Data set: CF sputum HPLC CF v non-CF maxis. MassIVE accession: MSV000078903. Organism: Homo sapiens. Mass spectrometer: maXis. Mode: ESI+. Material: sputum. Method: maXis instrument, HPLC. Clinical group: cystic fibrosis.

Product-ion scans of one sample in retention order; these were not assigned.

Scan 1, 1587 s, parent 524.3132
mz,intensity
97.1054,7
98.9853,6
106.0500,7
106.9505,6
123.1119,8
150.1373,6
155.0119,26
158.9649,6
173.0222,14
178.1692,6
184.0768,7
196.0326,6
228.1458,9
240.9046,7
250.9181,7
265.2606,7
313.2819,7
339.2882,100
340.2930,13
341.3026,13
352.2795,14
450.9981,7

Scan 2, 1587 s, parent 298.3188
mz,intensity
102.0910,63
105.0388,70
225.0453,100
265.0146,90
281.0586,93

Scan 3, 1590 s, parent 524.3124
mz,intensity
97.0682,8
98.9844,14
121.1006,19
123.1211,8
135.1114,7
143.1489,10
149.1330,7
153.1339,8
155.0116,17
157.0159,8
163.1456,11
168.0010,8
173.0199,24
242.0408,8
247.2397,11
264.2805,10
265.2472,14
339.2898,100
340.2917,19
341.2983,13
352.2882,14
370.7923,8

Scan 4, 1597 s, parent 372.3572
mz,intensity
97.0701,7
102.0899,8
109.0995,6
129.0918,100
130.0928,9
133.0665,8
134.1282,8
141.1033,7
154.0800,6
160.9488,6
171.8963,6
189.0570,6
235.1353,7
239.2392,12
264.2028,7
270.2773,55
271.2818,30
286.0118,6
286.0656,6
289.3028,6
308.2735,7
336.8860,6

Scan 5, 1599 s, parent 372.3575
mz,intensity
67.8937,7
74.0867,7
91.0568,7
112.0639,7
129.0916,100
130.0947,32
163.0922,7
208.0049,8
239.2321,5
258.8976,7
268.2608,12
268.2934,9
270.2783,88
271.2822,17
272.2821,5
288.2891,9
303.1981,7
314.3066,6

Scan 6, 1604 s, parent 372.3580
mz,intensity
91.0543,10
123.1206,6
125.1006,6
129.0909,100
130.0918,11
169.0951,5
173.8933,7
177.0562,6
217.1905,6
239.2360,5
240.2404,5
267.8408,5
268.2655,6
270.2016,7
270.2803,63
271.2802,28
283.2549,4
289.2890,5
370.3325,6

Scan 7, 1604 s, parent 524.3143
mz,intensity
106.0510,7
109.1015,7
123.0479,5
135.1178,6
137.1357,5
139.1124,11
155.0118,10
173.0183,18
197.0701,5
198.9725,7
223.2057,5
242.0444,10
247.2357,9
260.0536,5
263.2243,5
266.2586,5
313.8519,5
339.2881,100
340.2943,25
341.2923,11
352.2767,12
419.2525,9

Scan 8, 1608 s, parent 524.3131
mz,intensity
98.9867,9
112.0851,7
121.1040,5
149.1333,6
155.0108,11
167.1414,6
173.0245,10
184.0769,6
186.0187,6
242.9301,7
247.2398,6
248.2421,9
265.2544,15
266.2543,11
303.2729,6
339.2888,100
339.3574,6
340.2924,27
341.2960,11
352.2815,11
353.2931,5
389.2506,6

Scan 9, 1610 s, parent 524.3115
mz,intensity
98.9823,11
106.0498,11
109.1057,11
121.1009,5
122.1025,6
133.0986,6
155.0131,19
165.1589,6
173.0225,26
176.9902,5
179.1071,5
224.0324,5
243.0354,5
247.2398,6
251.2519,5
265.2536,14
337.1013,5
339.2897,100
340.2910,17
340.3490,6
352.2868,13
521.3035,5

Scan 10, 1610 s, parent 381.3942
mz,intensity
107.0833,6
109.0995,7
110.0735,8
135.1227,7
149.0941,8
149.1391,9
209.1246,9
242.1992,7
247.1406,6
247.2417,7
265.2593,6
288.2009,5
295.2985,9
322.3091,100
323.3134,44
323.3802,8
324.3069,17
329.9775,8
331.2247,8
333.1742,6

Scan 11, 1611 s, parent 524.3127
mz,intensity
106.0524,6
109.1001,11
123.1156,7
135.1188,6
137.1335,6
143.1131,7
144.9192,6
147.1173,6
150.9716,6
155.0102,31
167.1400,6
173.0219,23
174.0219,9
184.8896,6
248.2486,6
249.1105,6
265.2511,11
266.2588,6
339.2908,100
340.2932,25
352.2806,7
359.1850,6

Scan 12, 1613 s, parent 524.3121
mz,intensity
95.0824,7
106.0502,21
109.1031,12
110.1027,7
135.1178,7
155.0104,23
165.1731,6
168.0034,7
186.0198,10
223.2178,6
226.9581,7
247.2438,8
260.0519,6
262.0486,6
265.2524,10
285.0275,8
339.2907,100
340.2936,21
341.3053,6
352.2832,9
353.2946,12
368.3803,7

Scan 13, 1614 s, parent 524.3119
mz,intensity
95.0863,7
98.9854,11
109.1006,7
120.9727,9
135.1182,8
145.0987,7
151.1451,9
155.0136,17
158.9850,6
186.0158,7
230.0747,7
247.2469,14
265.2506,27
266.2595,7
339.2905,100
340.2920,37
341.3007,11
351.2154,11
352.2796,24
377.7575,7
409.2462,7
454.9288,9

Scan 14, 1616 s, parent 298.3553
mz,intensity
75.0275,22
123.0810,21
133.0668,34
139.0984,22
156.1720,29
158.1902,100
182.1989,18
184.1901,21
184.2117,22
186.2235,98
187.2326,22
189.0133,24
190.0424,21
240.2663,21
255.2924,21
266.9925,21
267.0218,20
284.0315,23

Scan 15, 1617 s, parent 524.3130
mz,intensity
106.0527,8
109.1002,12
121.1017,9
129.1286,7
135.1167,18
155.0112,46
173.0197,15
184.0768,7
186.0159,8
191.1759,7
204.2202,8
224.0235,7
228.9994,8
247.2470,8
265.2505,19
270.2803,7
307.2795,7
307.3039,7
339.2918,100
340.2928,25
341.2973,9
352.2946,13

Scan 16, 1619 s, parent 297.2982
mz,intensity
108.9915,19
115.9784,20
119.0842,25
137.9658,22
156.1788,42
158.1913,87
159.1966,19
185.0490,20
185.2113,18
186.2223,100
187.2234,48
220.1245,19
221.0073,18
221.2468,20
228.9993,20
235.0864,26
238.8937,21
254.2810,29
255.2890,15
285.1046,20

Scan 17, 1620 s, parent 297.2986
mz,intensity
61.9302,21
133.0687,25
142.1015,23
147.1172,19
148.1099,19
158.1909,77
161.0167,20
183.1229,20
184.2036,19
186.1919,26
186.2227,100
187.2286,29
196.9948,19
254.2849,51
294.1821,20

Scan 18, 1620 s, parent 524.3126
mz,intensity
72.9225,7
95.0857,7
105.0713,6
106.0517,12
107.0861,6
149.1317,7
153.1271,7
155.0103,8
165.0989,7
173.0233,10
184.8921,6
187.1426,7
247.2393,8
265.2492,10
266.2527,10
285.2051,6
339.2898,100
340.2915,41
341.2951,10
350.3834,8
352.2874,12
353.2877,14

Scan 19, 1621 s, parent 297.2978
mz,intensity
87.0533,23
104.1177,27
109.0662,25
113.0679,27
136.8774,22
158.1919,100
159.2005,24
181.9841,22
184.2053,53
186.2228,64
187.2216,41
197.0004,25
212.2353,30
254.2859,19
255.2858,26
265.0273,25
283.0571,25

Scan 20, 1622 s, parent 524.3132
mz,intensity
95.0835,7
98.9833,7
107.0491,9
109.1007,7
111.0832,7
115.1107,8
135.1158,11
152.1536,7
155.0106,24
173.0201,19
184.0712,8
210.2156,9
248.2433,14
260.0585,13
265.2545,12
267.1222,9
336.6595,9
339.2904,100
340.2913,25
341.3028,16
341.3376,8
352.2842,16

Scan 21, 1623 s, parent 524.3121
mz,intensity
86.1117,7
95.0889,8
98.9865,7
106.0480,9
108.0553,7
111.0790,7
112.1228,7
125.1318,7
135.1166,11
151.1498,8
155.0108,20
173.0213,15
174.0323,7
196.0472,8
265.2405,10
266.2578,13
339.2886,100
340.2907,31
341.2859,10
341.3138,11
352.2878,16
410.5058,8

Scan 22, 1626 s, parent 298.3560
mz,intensity
86.9291,9
130.9968,9
158.1901,54
159.1925,8
184.2074,10
186.2226,100
187.2252,15
270.9866,9
296.2968,9

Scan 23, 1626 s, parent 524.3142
mz,intensity
58.9078,8
95.0868,7
98.9860,14
106.0482,11
109.1034,8
121.1016,11
123.1193,7
137.1294,7
155.0109,36
165.1654,7
173.0210,23
178.0205,7
184.0713,10
191.1813,7
247.2406,7
265.2612,12
339.2894,100
340.1596,8
340.2885,42
341.2987,13
352.2861,10
361.2809,7

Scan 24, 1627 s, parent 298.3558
mz,intensity
125.0606,7
147.0883,6
155.8494,5
156.1747,4
158.1907,100
159.1908,11
162.1490,5
163.9794,8
184.2061,16
184.9003,5
186.2219,77
187.2241,18
225.1675,6
284.9702,6
291.7798,5

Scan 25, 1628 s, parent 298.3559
mz,intensity
93.9285,3
137.0681,4
140.9167,3
144.0396,4
156.1745,14
158.0712,4
158.1902,100
159.1919,15
182.0725,4
184.2057,22
185.2120,3
186.2222,85
187.2251,19
190.1929,3
195.0269,3
248.8185,3
266.1385,4
282.3083,3

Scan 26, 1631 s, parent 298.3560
mz,intensity
85.9162,7
118.9431,7
155.9710,7
156.1761,17
158.1910,92
159.1924,28
160.2029,8
169.9882,8
178.9846,7
184.2060,25
186.2223,100
186.8681,7
187.2257,23
200.2196,7
205.1017,7
214.7771,7
224.2167,8
231.0586,8
236.9065,7
239.1149,8
241.1606,7
273.1640,8

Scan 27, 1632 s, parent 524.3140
mz,intensity
99.0782,7
104.9450,7
106.0494,7
109.1181,8
112.1228,7
135.1326,8
139.1147,7
149.1328,7
155.0120,25
163.1098,8
173.0219,19
174.0244,7
184.0781,11
243.0475,7
265.2531,19
266.2553,7
267.2507,7
339.2902,100
340.2924,41
341.2925,9
345.8260,8
352.2831,19

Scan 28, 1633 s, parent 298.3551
mz,intensity
156.1746,14
158.1896,100
159.1854,16
184.2101,18
186.1892,17
186.2206,85
200.9460,17
201.9986,15
220.8869,12
222.8939,17
268.9839,21
282.3149,18

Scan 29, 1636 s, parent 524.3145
mz,intensity
95.0890,7
96.0912,7
106.0509,8
106.0723,8
109.0997,8
121.1055,20
153.1239,14
155.0126,12
159.1479,9
173.0216,14
184.0784,8
242.0398,13
242.9237,8
265.2523,21
266.2619,8
296.1908,8
313.1867,9
322.8655,8
339.2893,100
340.2935,22
341.3058,16
352.2869,17

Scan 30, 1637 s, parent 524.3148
mz,intensity
98.9842,24
99.9906,10
106.0497,19
107.0903,9
113.0954,9
135.1149,15
155.0098,42
163.1174,10
173.0212,31
183.0557,11
221.1905,9
248.1667,10
263.2404,11
265.2514,21
268.1890,11
293.1703,10
332.1079,9
339.2904,100
340.2906,35
341.3010,15
352.2875,20
381.2622,11

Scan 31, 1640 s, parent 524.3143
mz,intensity
97.1033,6
98.9833,6
106.0515,13
121.1025,19
123.0411,6
133.0985,6
135.1199,6
155.0107,23
179.1815,6
205.2018,7
246.2411,6
265.2479,7
270.0121,6
270.2800,6
283.2744,7
294.2469,6
339.1362,6
339.2915,100
340.2907,25
341.3015,6
352.2884,8
381.2700,6

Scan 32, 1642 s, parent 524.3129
mz,intensity
97.1013,20
98.9851,7
106.0496,10
109.0973,7
111.0810,7
111.1162,8
120.9683,7
135.1175,10
137.1362,11
139.1147,8
139.1447,7
155.0109,24
173.0198,14
220.9265,7
221.0988,8
247.2362,9
249.2609,7
337.3091,7
339.2891,100
340.2945,16
341.2952,16
352.2807,27

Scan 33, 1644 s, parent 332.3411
mz,intensity
91.0544,55
92.0590,7
102.0547,8
105.0733,8
115.0531,8
119.0858,33
120.0406,7
121.0972,7
135.0090,8
136.1100,9
149.0549,6
150.0689,7
160.9940,8
171.1097,9
203.9047,6
222.0872,8
229.9327,7
232.9269,6
240.2678,100
241.2712,23
295.3221,6
330.3203,6

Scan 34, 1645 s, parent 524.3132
mz,intensity
107.0573,9
121.0994,15
125.0974,8
155.0103,29
163.1605,11
173.0210,24
184.0774,11
187.0664,8
189.1086,8
239.9856,12
241.0956,8
254.2575,9
265.2548,11
266.2668,8
267.7951,7
307.6939,9
319.0506,7
339.2890,100
340.2933,17
341.2933,15
352.2867,25
353.3083,8

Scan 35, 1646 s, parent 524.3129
mz,intensity
97.1013,9
98.9858,23
106.0493,8
111.0810,8
132.0775,8
135.1144,12
149.1336,14
151.1488,8
155.0120,22
156.0157,9
173.0257,29
186.0141,8
196.0332,9
247.2439,13
265.2545,12
266.2562,8
339.2906,100
340.2937,23
341.2950,17
347.9662,8
352.2854,15
353.2806,13

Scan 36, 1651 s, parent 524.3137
mz,intensity
95.0087,8
107.0862,8
109.1010,18
135.0095,9
135.1160,14
140.0119,7
143.0511,8
155.0096,25
173.0224,15
193.1214,7
241.1544,8
260.0539,7
265.2542,17
306.2833,7
339.0970,7
339.2398,7
339.2892,100
340.2937,41
341.2889,19
342.3135,7
353.2794,8
356.0755,7

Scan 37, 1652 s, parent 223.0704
mz,intensity
97.9515,6
117.9846,6
121.0098,6
128.8959,6
138.0125,6
151.0275,16
153.0047,6
171.0917,7
178.9600,6
179.9697,6
189.0241,9
191.0024,60
191.8968,7
191.9684,7
192.0027,31
192.1089,6
192.9970,9
196.9765,14
207.0330,33
209.0120,100
210.0115,20
211.0091,12

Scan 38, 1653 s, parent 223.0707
mz,intensity
63.9808,4
133.0139,14
134.0106,5
137.0078,6
149.0444,5
151.0235,11
162.9660,5
164.9853,5
169.0375,6
189.0231,5
191.0014,73
192.0004,16
192.9986,6
195.9981,7
196.9744,10
198.9897,5
199.9553,4
207.0335,28
208.0316,11
209.0124,100
210.0121,21
211.0088,6

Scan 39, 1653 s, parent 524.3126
mz,intensity
106.0489,22
109.1009,11
123.1214,7
129.9838,7
135.1172,17
139.1053,7
150.1323,7
155.0098,49
155.1429,9
158.9648,7
173.0186,28
184.0651,7
205.1957,7
226.9609,9
264.2704,12
296.1496,7
339.2889,100
340.2892,18
341.2979,12
352.2844,7
353.2837,14
453.1788,10

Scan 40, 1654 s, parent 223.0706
mz,intensity
126.9678,5
133.0158,7
137.9681,4
151.0267,7
163.0576,5
169.0320,10
178.9623,5
181.9667,5
189.0220,12
191.0018,72
192.0016,17
193.0013,7
193.9892,5
194.9944,5
196.9764,10
198.9865,9
207.0314,32
208.0363,7
209.0117,100
210.0135,15
211.0114,12
214.9887,11

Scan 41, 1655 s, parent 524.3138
mz,intensity
91.0567,7
98.9845,12
109.1014,8
111.0794,7
111.1523,8
121.1050,11
155.0122,20
156.0157,8
173.0202,11
186.0157,7
227.1796,7
229.9719,7
235.1381,8
247.2407,14
248.2439,7
260.0528,7
265.2490,21
339.2884,100
340.2976,16
342.3210,9
352.2863,16
363.2882,8

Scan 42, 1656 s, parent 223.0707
mz,intensity
137.0076,6
151.0244,12
164.9861,10
169.0376,6
178.9694,8
179.0032,8
188.9884,7
189.0311,7
190.0254,6
191.0012,80
192.0015,23
193.0029,8
194.9959,6
196.9717,8
198.9905,8
206.9995,6
207.0318,51
209.0109,100
210.0137,21
211.0088,14
214.7742,5
214.9879,10

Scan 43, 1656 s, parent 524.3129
mz,intensity
95.0856,18
97.0674,8
97.0994,8
106.0487,15
109.0973,9
122.0771,9
135.1167,8
154.0330,10
155.0105,21
173.0200,15
219.2080,9
247.2357,11
252.8773,15
260.0535,16
265.2538,28
275.8947,8
339.2880,100
340.2937,42
352.2763,14
354.3031,14
379.0875,8
453.1873,13

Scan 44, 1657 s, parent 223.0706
mz,intensity
104.0122,6
109.9837,6
133.0141,11
137.9680,6
151.0215,12
155.0834,6
169.0364,13
178.9723,7
183.0583,7
189.0161,9
191.0004,63
191.9987,14
192.9769,6
192.9977,8
194.9887,9
196.9751,10
198.9737,7
207.0313,31
209.0120,100
210.0099,29
211.0097,10
214.9868,7

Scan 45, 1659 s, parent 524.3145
mz,intensity
98.9813,7
106.0494,11
109.1056,8
111.1174,10
135.1194,10
155.0125,22
173.0204,17
184.0037,9
184.0709,8
247.2385,9
264.2833,8
265.2523,12
266.2608,11
268.1043,8
283.2544,7
297.8832,8
303.2567,8
339.2894,100
340.2946,23
341.2996,11
352.2821,24
353.2942,9

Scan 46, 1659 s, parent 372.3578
mz,intensity
95.0843,4
106.0866,4
116.1070,5
159.9891,5
167.1282,4
211.2111,4
235.1472,4
236.9034,4
239.2409,4
241.2099,4
254.2454,7
268.2646,28
269.2661,12
270.2805,5
280.9170,5
282.2829,8
283.2631,100
284.2646,22
285.2757,7
310.3095,14
311.3194,4
313.1898,5

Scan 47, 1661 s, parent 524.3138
mz,intensity
98.9849,14
106.0505,11
109.1027,14
111.1154,9
155.0110,22
155.1479,7
163.1150,8
163.1480,7
167.1361,8
168.0085,7
173.0213,12
178.1611,7
179.1816,7
181.0841,9
183.1446,7
183.1742,6
184.0794,6
265.2477,11
339.2889,100
340.2907,27
341.3008,9
352.2840,13

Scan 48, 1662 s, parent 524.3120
mz,intensity
93.0712,9
97.0994,8
98.9846,12
106.0490,18
109.1016,9
121.1008,12
135.1163,8
149.1329,10
155.0100,27
156.0208,7
173.0206,24
237.1822,7
247.2460,16
255.1207,7
265.2553,25
339.2887,100
340.2953,41
341.3057,12
352.2849,16
353.3032,13
418.4064,9
433.0504,8

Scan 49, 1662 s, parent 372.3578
mz,intensity
95.0843,3
97.0701,3
105.0693,3
116.1079,3
125.0940,3
128.9930,3
137.1288,3
180.1350,3
201.0448,3
217.0353,3
254.2481,3
268.2624,19
269.2685,7
270.2802,5
282.2788,5
283.2626,100
284.2671,20
285.2720,4
286.2841,3
310.3079,5
330.2014,4
354.2884,3

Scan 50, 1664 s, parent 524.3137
mz,intensity
98.9833,16
106.0509,14
107.0882,9
125.0988,9
128.9681,9
137.1285,10
145.0483,8
155.0106,33
157.0281,9
173.0213,19
260.0631,9
265.2510,29
266.2573,11
337.2653,9
339.2905,100
339.9578,9
340.2905,32
344.0758,10
352.2856,22
353.2810,12
358.9888,10
477.3154,9

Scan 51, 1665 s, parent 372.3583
mz,intensity
100.0244,3
109.1024,3
135.1037,2
149.1376,2
153.1336,2
242.1588,2
252.2629,2
268.2645,13
269.2685,3
282.2778,3
283.2631,100
283.3151,2
283.6895,2
284.2664,20
310.3072,2

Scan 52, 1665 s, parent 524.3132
mz,intensity
98.9834,8
106.0522,7
107.0882,6
121.1059,6
125.0933,6
135.1195,10
136.1247,7
142.0683,6
149.1521,6
155.0088,40
168.0032,6
174.0269,6
185.1571,6
186.0156,6
187.0687,11
247.2372,10
264.2574,6
265.2555,6
339.2891,100
340.2940,21
352.2846,14
353.2944,6

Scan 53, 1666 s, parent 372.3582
mz,intensity
95.0857,3
109.1014,2
126.0496,2
126.0898,2
137.0564,2
194.0986,3
212.2090,2
220.2098,2
252.2723,2
254.2908,2
265.1791,2
268.2647,20
269.2646,5
272.8780,2
283.2629,100
284.2649,16
285.2663,6
300.2933,2
330.2010,2

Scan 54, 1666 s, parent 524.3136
mz,intensity
97.1010,13
106.0490,12
120.9670,6
121.1046,10
153.1262,6
155.0104,30
157.0205,6
163.1071,6
165.1635,6
173.0188,27
174.0258,6
184.0737,10
209.1530,6
221.1135,6
247.2439,10
265.2531,13
266.2530,7
339.2889,100
340.2904,23
341.2903,8
352.2830,7
353.2820,13

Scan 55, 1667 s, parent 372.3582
mz,intensity
110.0942,2
112.0890,2
116.1111,2
122.0990,2
125.1339,2
131.0353,2
145.1009,3
163.9309,2
194.2501,2
221.0248,2
221.8591,2
238.2823,2
247.0652,2
268.2643,16
269.2695,4
270.2807,3
283.2174,2
283.2625,100
283.3178,2
284.2671,17
285.2663,2
310.3062,4

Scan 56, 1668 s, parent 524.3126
mz,intensity
93.0692,6
98.9840,20
109.1022,11
121.1009,9
135.1125,6
140.1200,6
149.1331,6
155.0112,10
164.0108,7
168.0057,6
173.0199,22
184.0804,10
196.0365,7
260.0545,11
265.2523,16
271.1107,7
339.2887,100
340.2909,25
341.3024,8
352.2885,7
353.2864,8
401.2692,6

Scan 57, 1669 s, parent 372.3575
mz,intensity
97.0406,5
97.1033,6
107.0882,5
109.0946,4
111.1125,5
121.0950,5
139.1475,5
158.0062,4
194.0896,6
211.2024,4
219.2110,5
227.2096,6
254.2449,6
268.2641,63
269.2676,13
282.2752,4
283.2628,100
284.2656,23
285.2675,5
324.3352,5

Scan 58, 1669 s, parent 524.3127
mz,intensity
95.0850,12
106.0507,14
109.0018,7
121.9981,7
123.1160,7
145.0938,8
155.0099,19
159.9665,7
164.0125,8
173.0202,20
184.0728,12
265.2530,19
325.1844,7
339.2890,100
340.2888,26
341.3082,9
352.2875,8
352.7220,6
353.2823,11
379.2076,7
395.2468,7
481.1978,7

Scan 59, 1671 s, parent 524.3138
mz,intensity
106.0475,21
111.1167,7
121.1003,13
123.1172,11
125.0962,6
126.0497,7
135.1155,6
149.1342,7
155.0104,49
171.1072,6
173.0220,12
223.0929,6
242.0475,6
243.0434,6
264.2707,10
265.2551,12
318.2309,6
339.2906,100
340.2940,26
341.2960,10
352.2850,9
363.2997,6

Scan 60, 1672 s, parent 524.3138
mz,intensity
98.9859,5
106.0477,13
109.0994,9
121.1016,5
124.1241,6
125.1362,4
129.0516,5
137.1333,4
155.0107,14
173.0222,14
176.9953,4
203.0738,5
249.1133,6
262.9211,4
265.2547,5
339.2872,100
340.2965,24
341.3039,7
352.2837,14
362.2848,5
434.3211,5
455.2210,5

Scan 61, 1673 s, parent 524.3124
mz,intensity
95.0867,6
98.9882,6
99.0802,5
106.0504,16
111.1188,5
121.1082,8
125.1295,6
139.1089,6
149.1328,6
155.0102,15
156.0092,6
163.1505,9
165.1679,6
173.0200,13
173.0920,6
300.2591,6
339.2900,100
340.2928,19
341.3060,9
352.2822,12
383.2446,6
385.1658,6

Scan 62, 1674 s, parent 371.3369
mz,intensity
91.0596,10
95.0843,7
173.0554,8
204.0581,7
211.2169,8
213.1195,7
213.1718,7
226.2516,14
240.2722,7
241.2069,7
241.2732,6
268.2639,100
269.1243,7
269.2643,30
276.2302,5
277.2356,13
280.9803,8
282.3049,7
283.2667,26
284.2640,8
285.2756,7
324.3317,7

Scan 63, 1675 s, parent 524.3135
mz,intensity
88.0429,6
95.0882,8
97.1013,6
98.9827,12
101.0970,6
120.9660,6
121.1000,15
123.1161,6
155.0126,21
163.9997,6
173.0223,19
179.1841,7
181.0866,7
187.1481,8
205.1985,6
276.1259,8
292.9626,7
337.1009,12
339.2891,100
340.2905,28
342.3079,7
352.2867,18
